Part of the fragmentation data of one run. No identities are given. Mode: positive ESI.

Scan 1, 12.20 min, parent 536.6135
Very strong (>50%): 284.2971 534.5575. Strong (20-50%): 111.0767 149.0966 252.7566 284.3334 328.9107 489.0705 533.4880 533.8283.

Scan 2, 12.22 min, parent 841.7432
Very strong (>50%): 226.9499 430.9122 498.8997 566.8885. Strong (20-50%): 291.1946 362.9239 585.4457 634.8759 702.8661 839.4880.

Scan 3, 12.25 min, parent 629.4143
Very strong (>50%): 179.1531 227.0014 252.1873 317.1667 320.9814 357.2378 380.4094 431.0221 595.9985. Strong (20-50%): 320.6534.

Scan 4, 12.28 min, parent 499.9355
Very strong (>50%): 227.0093. Strong (20-50%): 159.0047 295.0198 363.0165 496.6979. Medium (5-20%): 228.0113 361.1428 496.4487 497.6571 497.7017.

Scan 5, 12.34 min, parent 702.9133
Very strong (>50%): 226.9521 430.9138. Strong (20-50%): 158.9643 294.9449 362.9278 566.8914. Medium (5-20%): 159.9646 498.9042 619.4922 699.5029.

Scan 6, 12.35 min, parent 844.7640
Very strong (>50%): 841.6900 842.6898. Strong (20-50%): 226.9528 291.1898 362.9174 585.4457 587.4598. Medium (5-20%): 292.1869 430.9273 620.5309.

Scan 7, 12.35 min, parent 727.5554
Very strong (>50%): 685.4353 686.4384. Medium (5-20%): 687.4384. Weak (<5%): 226.9524 362.9350 495.5559 547.3119 626.7896 685.0584 688.4387.

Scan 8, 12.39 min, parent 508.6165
Very strong (>50%): 155.1118 226.9507 242.9229 337.0044 439.1429 441.1417 464.5229 505.5542 506.4167 506.5305.

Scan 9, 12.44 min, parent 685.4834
Very strong (>50%): 226.9975 683.5590. Strong (20-50%): 90.9964 158.9906 362.9946 496.3698 498.9946 682.5251 683.7315 683.8552.

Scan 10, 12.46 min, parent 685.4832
Very strong (>50%): 226.9500 362.9353. Strong (20-50%): 356.2126 379.9172 447.9050 469.9930 574.3574 664.4559 681.5919 683.4305.

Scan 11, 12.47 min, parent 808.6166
Very strong (>50%): 146.1190. Strong (20-50%): 226.9502. Medium (5-20%): 158.9722 177.0211 265.9615 405.8138 430.9085 566.8831 583.2503 608.8997.

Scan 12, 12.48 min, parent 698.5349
Very strong (>50%): 226.9518. Strong (20-50%): 158.9643 566.8926. Medium (5-20%): 362.9232 430.9132 498.8920 563.4547 567.8926 634.8687 652.0202.

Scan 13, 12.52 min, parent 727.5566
Very strong (>50%): 685.4819. Strong (20-50%): 686.4856. Medium (5-20%): 226.9685 687.4833 727.5623. Weak (<5%): 226.8286 317.9207 430.9357 660.8428 724.6418.

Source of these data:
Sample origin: Cyanobacteria
Mass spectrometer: maXis
Preparation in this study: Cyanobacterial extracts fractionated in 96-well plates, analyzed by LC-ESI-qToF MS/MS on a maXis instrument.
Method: LC-ESI-qToF MS/MS, maXis
Data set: Cyanobacteria
Accession: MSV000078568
